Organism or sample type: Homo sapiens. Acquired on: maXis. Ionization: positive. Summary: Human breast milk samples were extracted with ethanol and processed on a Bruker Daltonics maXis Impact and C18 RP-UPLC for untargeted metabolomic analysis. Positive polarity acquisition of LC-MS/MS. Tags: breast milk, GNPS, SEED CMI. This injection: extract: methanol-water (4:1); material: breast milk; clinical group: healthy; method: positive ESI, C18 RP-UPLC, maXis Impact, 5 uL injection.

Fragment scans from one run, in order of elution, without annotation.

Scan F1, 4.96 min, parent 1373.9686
862.474 : 19, 625.375 : 19, 624.365 : 27, 598.302 : 31, 511.287 : 24, 470.245 : 24, 437.258 : 21, 436.256 : 60, 327.166 : 22, 323.172 : 26, 309.157 : 19, 226.118 : 100, 211.143 : 34, 183.149 : 48

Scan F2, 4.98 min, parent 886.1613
640.381 : 19, 624.367 : 18, 511.285 : 20, 436.258 : 17, 354.178 : 18, 323.172 : 18, 309.156 : 17, 226.156 : 22, 226.119 : 100, 211.144 : 55, 198.125 : 25, 183.149 : 45, 181.098 : 18, 129.102 : 22

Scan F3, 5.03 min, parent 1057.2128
697.368 : 21, 624.375 : 22, 598.302 : 18, 511.286 : 23, 453.244 : 16, 436.252 : 29, 325.190 : 16, 323.175 : 31, 257.122 : 24, 226.118 : 100, 211.143 : 51, 198.121 : 24, 183.149 : 77, 169.132 : 15

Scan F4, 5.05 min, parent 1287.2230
1016.076 : 19, 1015.821 : 19, 640.374 : 33, 624.366 : 29, 598.301 : 19, 511.286 : 23, 507.223 : 18, 470.244 : 23, 436.254 : 49, 327.164 : 29, 323.172 : 35, 226.119 : 100, 211.143 : 51, 183.149 : 47

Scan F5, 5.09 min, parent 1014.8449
640.371 : 29, 624.374 : 19, 511.289 : 18, 507.221 : 26, 470.244 : 18, 436.255 : 29, 354.175 : 27, 339.200 : 17, 323.171 : 29, 226.118 : 100, 211.145 : 38, 198.122 : 22, 183.148 : 50, 110.072 : 19

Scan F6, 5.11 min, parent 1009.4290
624.371 : 12, 598.301 : 16, 511.286 : 13, 507.225 : 11, 436.254 : 19, 354.177 : 13, 341.182 : 25, 327.166 : 21, 323.173 : 17, 227.121 : 13, 226.118 : 100, 211.143 : 35, 198.124 : 19, 183.149 : 29

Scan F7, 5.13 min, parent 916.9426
753.443 : 22, 697.368 : 22, 640.882 : 25, 640.376 : 48, 624.369 : 33, 583.836 : 24, 511.287 : 23, 436.253 : 28, 354.175 : 34, 323.170 : 34, 226.119 : 100, 211.144 : 43, 198.123 : 21, 183.149 : 59

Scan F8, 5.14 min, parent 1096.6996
1059.617 : 27, 640.377 : 24, 624.371 : 26, 606.356 : 22, 598.305 : 33, 511.287 : 32, 507.221 : 27, 470.238 : 30, 436.249 : 31, 388.163 : 24, 354.178 : 34, 226.117 : 100, 198.124 : 56, 183.151 : 59

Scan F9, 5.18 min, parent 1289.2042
1074.558 : 25, 912.496 : 18, 911.509 : 21, 584.308 : 17, 566.327 : 27, 453.240 : 17, 436.252 : 32, 410.241 : 32, 408.265 : 17, 318.147 : 20, 227.117 : 17, 226.117 : 100, 211.142 : 31, 183.148 : 29

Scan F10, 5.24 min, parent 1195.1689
1143.651 : 37, 1060.601 : 34, 624.373 : 37, 598.303 : 33, 436.257 : 60, 399.222 : 66, 381.212 : 72, 371.227 : 34, 323.173 : 42, 286.141 : 62, 268.128 : 80, 226.119 : 100, 211.146 : 67, 183.148 : 56

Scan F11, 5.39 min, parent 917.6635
753.439 : 26, 640.373 : 23, 624.368 : 29, 511.280 : 23, 507.225 : 22, 436.257 : 21, 354.178 : 31, 323.172 : 26, 226.153 : 22, 226.118 : 100, 212.143 : 24, 211.143 : 41, 183.149 : 62, 129.101 : 20

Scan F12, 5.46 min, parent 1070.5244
640.881 : 23, 598.300 : 25, 453.249 : 25, 444.238 : 24, 436.255 : 35, 354.180 : 21, 323.171 : 23, 309.156 : 23, 245.128 : 27, 226.117 : 100, 211.143 : 47, 198.124 : 24, 183.149 : 40, 115.085 : 23

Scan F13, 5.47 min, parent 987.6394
640.884 : 18, 640.374 : 20, 624.367 : 20, 511.282 : 23, 453.243 : 19, 452.292 : 17, 354.179 : 27, 323.171 : 26, 226.118 : 100, 211.146 : 43, 197.130 : 18, 183.151 : 66, 115.088 : 23, 101.073 : 20

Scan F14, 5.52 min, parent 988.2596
640.369 : 25, 624.365 : 21, 598.300 : 21, 583.841 : 18, 575.335 : 19, 453.247 : 20, 444.250 : 19, 436.259 : 21, 354.176 : 34, 323.168 : 27, 309.162 : 22, 226.118 : 100, 211.145 : 22, 183.148 : 42

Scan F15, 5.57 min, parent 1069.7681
905.476 : 20, 697.368 : 22, 640.376 : 22, 624.372 : 27, 598.305 : 26, 470.247 : 28, 453.247 : 29, 436.261 : 48, 327.167 : 25, 323.168 : 32, 227.119 : 30, 226.117 : 100, 211.144 : 42, 183.152 : 29

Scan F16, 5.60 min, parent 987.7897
903.259 : 33, 753.438 : 27, 640.388 : 31, 624.374 : 25, 598.302 : 24, 511.290 : 36, 436.257 : 25, 323.170 : 29, 282.180 : 20, 245.128 : 25, 233.124 : 26, 226.120 : 100, 211.143 : 58, 183.150 : 55

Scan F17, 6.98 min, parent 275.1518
275.153 : 100, 258.142 : 8, 257.143 : 54, 239.134 : 22, 216.986 : 6, 205.045 : 4, 197.049 : 4, 187.165 : 4, 179.023 : 5, 174.065 : 4, 154.941 : 5, 149.014 : 5, 142.097 : 4, 130.037 : 4

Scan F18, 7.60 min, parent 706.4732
706.477 : 5, 479.333 : 6, 423.406 : 5, 339.305 : 5, 314.274 : 5, 291.228 : 11, 247.204 : 9, 242.935 : 6, 216.977 : 5, 185.082 : 8, 184.072 : 100, 133.084 : 8, 109.100 : 5, 91.055 : 6

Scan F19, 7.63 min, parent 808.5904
808.593 : 7, 751.576 : 10, 750.558 : 24, 627.584 : 14, 626.576 : 12, 626.519 : 6, 604.532 : 7, 421.199 : 7, 207.998 : 18, 185.076 : 14, 184.073 : 100, 146.986 : 16, 104.109 : 10, 98.988 : 6

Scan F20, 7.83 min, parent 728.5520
624.039 : 3, 589.520 : 5, 438.856 : 3, 437.367 : 3, 363.287 : 10, 339.287 : 4, 337.273 : 20, 323.288 : 3, 263.238 : 4, 240.131 : 3, 184.073 : 100, 166.055 : 3, 124.997 : 3, 104.108 : 4

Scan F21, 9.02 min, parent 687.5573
687.551 : 100, 679.456 : 18, 577.527 : 12, 410.336 : 8, 405.302 : 14, 389.252 : 8, 384.338 : 16, 383.320 : 14, 313.190 : 7, 184.072 : 17, 167.056 : 8, 125.129 : 8, 117.092 : 17, 95.087 : 8

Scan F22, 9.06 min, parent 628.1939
429.088 : 13, 373.083 : 16, 359.034 : 25, 356.063 : 16, 355.071 : 100, 303.015 : 16, 301.057 : 13, 300.071 : 13, 299.062 : 64, 286.007 : 15, 285.010 : 45, 281.055 : 15, 225.043 : 29, 223.065 : 54

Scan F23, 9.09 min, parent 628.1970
429.087 : 14, 371.106 : 13, 360.026 : 12, 359.030 : 39, 356.080 : 20, 355.071 : 100, 299.065 : 63, 285.011 : 29, 281.048 : 13, 225.044 : 38, 224.067 : 18, 223.065 : 59, 207.034 : 15, 167.060 : 14

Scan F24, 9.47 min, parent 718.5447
580.551 : 6, 579.530 : 30, 578.523 : 51, 577.523 : 100, 501.359 : 5, 379.279 : 7, 313.282 : 15, 308.297 : 8, 282.277 : 9, 247.243 : 5, 239.247 : 7, 184.078 : 48, 137.131 : 5, 95.085 : 7

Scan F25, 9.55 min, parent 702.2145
429.090 : 19, 371.105 : 21, 360.028 : 19, 359.030 : 51, 356.071 : 37, 355.070 : 100, 339.289 : 60, 313.274 : 17, 299.061 : 51, 285.015 : 27, 225.044 : 19, 223.063 : 50, 184.074 : 20, 167.058 : 17

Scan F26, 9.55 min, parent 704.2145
429.088 : 22, 359.031 : 41, 357.066 : 22, 356.075 : 18, 355.072 : 100, 340.292 : 19, 339.289 : 47, 314.276 : 15, 313.275 : 21, 299.063 : 52, 285.012 : 30, 225.044 : 22, 223.064 : 32, 184.074 : 22

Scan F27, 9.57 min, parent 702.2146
429.090 : 24, 373.085 : 19, 371.104 : 20, 359.029 : 43, 356.074 : 18, 355.071 : 100, 339.290 : 100, 313.274 : 51, 300.062 : 26, 299.063 : 52, 285.012 : 38, 225.045 : 50, 223.063 : 45, 184.075 : 30

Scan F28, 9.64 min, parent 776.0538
737.506 : 13, 634.591 : 11, 633.579 : 18, 622.426 : 8, 505.335 : 8, 447.296 : 14, 387.291 : 12, 371.239 : 9, 307.299 : 8, 185.078 : 14, 184.074 : 100, 175.128 : 21, 173.130 : 8, 117.090 : 15

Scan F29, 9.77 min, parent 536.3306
422.227 : 9, 421.250 : 7, 383.178 : 9, 366.171 : 17, 365.170 : 100, 363.173 : 12, 309.105 : 70, 307.115 : 10, 299.308 : 9, 284.283 : 7, 283.289 : 8, 282.279 : 49, 271.056 : 18, 253.046 : 45

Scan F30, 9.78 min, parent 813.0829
795.550 : 4, 737.521 : 5, 679.495 : 4, 622.423 : 4, 505.334 : 11, 341.308 : 4, 291.221 : 3, 273.164 : 3, 233.176 : 5, 208.004 : 4, 184.074 : 100, 175.134 : 7, 157.121 : 5, 117.090 : 10
